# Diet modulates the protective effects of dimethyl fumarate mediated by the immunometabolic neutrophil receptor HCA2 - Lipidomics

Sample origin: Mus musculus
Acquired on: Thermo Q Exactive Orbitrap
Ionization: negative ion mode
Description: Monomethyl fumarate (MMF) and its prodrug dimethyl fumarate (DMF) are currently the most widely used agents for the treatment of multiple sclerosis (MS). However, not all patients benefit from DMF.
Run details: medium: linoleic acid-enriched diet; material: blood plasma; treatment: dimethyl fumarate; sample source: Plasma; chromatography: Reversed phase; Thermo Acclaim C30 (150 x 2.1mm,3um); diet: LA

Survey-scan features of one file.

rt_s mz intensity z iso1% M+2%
961 1162.653 8.2e4 - - -
961 1094.664 7.7e4 - - -
961 794.608 7.4e4 - - -
961 817.679 6.9e4 - - -
961 1013.679 5.6e4 - - -
961 938.690 5.4e4 - - -
961 1229.640 4.9e4 1 115 -
961 1217.554 4.8e4 - - -
961 646.617 4.2e4 - - -
965 868.691 4.1e5 1 58 16
965 652.591 3.5e5 1 40 -
965 991.609 3.5e5 1 48 19
965 830.674 2.6e5 - - -
965 1646.355 2.4e5 1 107 63
965 1714.340 2.2e5 1 103 52
965 606.585 2.2e5 1 42 -
965 1127.584 2.1e5 1 56 -
965 903.638 2.0e5 1 41 34
965 1059.596 1.9e5 1 64 -
965 1850.314 1.7e5 1 96 56
965 1131.643 1.7e5 1 54 -
965 896.678 1.7e5 1 49 -
965 1782.328 1.6e5 1 133 72
965 822.686 1.6e5 1 59 -
965 1199.632 1.6e5 - - -
965 971.624 1.6e5 1 62 41
965 1195.571 1.6e5 1 61 -
965 1013.592 1.6e5 1 42 -
965 862.670 1.4e5 1 66 -
965 1918.304 1.4e5 1 95 56
965 1263.557 1.4e5 1 62 -
965 784.669 1.3e5 - - -
965 836.654 1.2e5 1 81 -
965 1066.628 1.0e5 1 79 -
965 1005.624 1.0e5 1 74 -
965 930.656 9.8e4 1 52 -
965 945.604 9.3e4 - - -
965 996.673 8.9e4 - - -
965 1081.578 8.8e4 - - -
965 669.581 8.7e4 - - -
965 1403.594 8.6e4 1 65 -
965 1221.823 8.2e4 - - -
965 1149.567 7.6e4 - - -
965 2122.264 7.6e4 1 122 -
965 1331.546 7.3e4 1 93 -
965 1379.549 7.1e4 1 63 68
965 642.562 6.7e4 - - -
965 1399.533 6.6e4 - - -
965 1111.607 6.1e4 - - -
965 957.690 5.9e4 - - -
965 2190.248 5.9e4 1 102 -
965 1093.665 5.6e4 - - -
965 1073.612 5.6e4 - - -
965 1297.631 5.3e4 1 64 -
965 1141.594 5.0e4 1 85 -
965 1467.521 4.8e4 1 56 -
965 1043.623 4.8e4 - - -
965 1277.574 4.6e4 - - -
965 1209.586 4.6e4 - - -
965 1345.559 4.4e4 - - -
965 975.636 4.3e4 - - -
965 929.688 4.0e4 - - -
965 2258.230 3.8e4 - - -
968 1117.628 9.8e5 1 52 21
968 1185.616 6.9e5 1 57 22
968 1253.602 4.9e5 1 59 23
968 1321.590 3.4e5 1 63 22
968 1063.655 1.7e5 1 68 -
968 744.557 1.6e5 1 47 -
968 1039.613 1.5e5 1 66 46
968 874.658 1.3e5 - - -
968 1525.554 1.3e5 1 63 -
968 889.706 1.2e5 - - -
968 1175.586 1.1e5 1 52 48
968 1335.607 1.1e5 - - -
968 998.644 1.1e5 1 57 -
968 1986.289 9.6e4 1 144 74
968 1134.618 9.4e4 1 69 -
968 866.631 9.0e4 1 56 -
968 1243.576 8.7e4 1 67 54
968 740.644 7.8e4 - - -
968 1270.591 7.7e4 1 65 -
968 936.676 7.6e4 1 51 -
968 1025.679 5.6e4 - - -
968 1338.580 5.5e4 1 75 -
968 962.727 5.4e4 - - -
968 708.617 4.9e4 - - -
968 1161.656 4.8e4 - - -
968 742.488 4.5e4 - - -
968 1474.551 4.2e4 - - -
968 1179.599 4.1e4 - - -
968 704.428 3.9e4 - - -
968 1540.572 3.8e4 - - -
969 1389.577 3.0e5 1 57 21
969 1457.566 2.0e5 1 62 24
969 1267.618 1.4e5 - - -
969 1107.601 1.3e5 1 59 47
969 694.637 1.3e5 1 51 -
969 1202.604 1.0e5 1 54 -
969 1311.561 9.5e4 1 49 41
969 1471.582 8.9e4 - - -
969 1593.541 8.5e4 1 68 -
969 1406.568 6.3e4 - - -
969 1515.525 5.9e4 - - -
969 541.464 5.6e4 - - -
969 1447.535 5.3e4 - - -
969 1661.529 4.9e4 - - -
969 1607.555 4.5e4 1 63 -
971 668.623 3.1e5 1 45 13
971 714.628 1.4e5 - - -
973 636.596 8.3e4 - - -
973 704.599 5.6e4 - - -
973 1180.799 4.4e4 - - -
973 858.630 3.8e4 - - -
975 804.579 6.5e5 1 47 -
975 808.626 5.4e5 1 49 16
975 826.561 1.3e5 - - -
975 876.617 9.2e4 1 60 -
975 920.676 8.0e4 1 65 -
975 512.801 6.5e4 - - -
975 944.604 6.1e4 - - -
975 1012.592 4.7e4 - - -
975 872.568 4.7e4 - - -
975 742.542 4.5e4 - - -
975 1080.576 4.2e4 - - -
977 896.597 2.1e5 1 55 -
977 964.584 1.6e5 1 58 27
977 1032.570 9.4e4 - - -
977 842.592 7.4e4 - - -
977 926.614 6.2e4 - - -
977 1643.353 5.9e4 - - -
977 941.592 5.6e4 - - -
977 919.701 4.8e4 - - -
980 978.651 5.0e5 1 53 22
980 886.702 4.1e5 1 60 24
980 678.607 3.3e5 1 46 19
980 856.691 3.0e5 - - -
980 1090.853 2.8e5 1 71 23
980 850.598 2.6e5 1 46 -
980 1010.677 2.0e5 1 57 -
980 924.676 1.8e5 - - -
980 632.601 1.7e5 - - -
980 1046.639 1.6e5 1 60 30
980 693.548 1.5e5 - - -
980 892.694 1.4e5 - - -
980 918.587 1.3e5 1 50 -
980 956.710 1.0e5 1 62 -
980 1100.557 1.0e5 - - -
980 1056.745 9.9e4 1 72 -
980 1054.561 8.6e4 1 61 -
980 918.726 8.0e4 - - -
980 1114.627 7.8e4 1 69 -
980 942.597 7.1e4 - - -
980 992.665 6.9e4 - - -
980 1182.615 6.4e4 - - -
980 1078.575 5.6e4 - - -
980 902.633 5.5e4 - - -
980 932.663 4.6e4 - - -
980 1102.558 4.5e4 - - -
980 700.913 4.4e4 - - -
980 1187.753 4.0e4 - - -
982 588.900 7.9e5 1 10 -
982 361.164 7.7e5 1 19 -
982 520.912 7.5e5 1 9 -
982 942.690 6.4e5 1 57 17
982 864.674 4.9e5 1 48 37
982 656.888 4.8e5 1 10 -
982 824.582 3.9e5 1 40 -
982 602.916 3.1e5 - - -
982 452.924 3.0e5 - - -
982 724.876 2.9e5 1 13 -
982 534.928 2.7e5 - - -
982 378.155 2.2e5 1 32 -
982 670.904 2.1e5 - - -
982 892.569 1.9e5 1 50 -
982 960.560 1.9e5 - - -
982 293.177 1.9e5 1 22 -
982 1028.546 1.7e5 1 47 -
982 384.936 1.6e5 - - -
982 738.891 1.6e5 - - -
982 792.863 1.5e5 - - -
982 578.871 1.5e5 - - -
982 316.948 1.5e5 - - -
982 986.573 1.3e5 1 60 -
982 1096.533 1.3e5 - - -
982 466.940 1.2e5 - - -
982 860.852 1.2e5 - - -
982 646.859 1.1e5 - - -
982 1164.520 1.1e5 - - -
982 806.879 1.0e5 - - -
982 1232.506 9.4e4 - - -
982 1122.548 8.7e4 1 41 -
982 634.617 8.6e4 - - -
982 1078.668 8.1e4 - - -
982 714.846 7.9e4 - - -
982 605.890 7.8e4 - - -
982 874.867 7.5e4 - - -
982 774.620 6.9e4 1 55 -
982 497.140 6.9e4 - - -
982 928.839 6.8e4 - - -
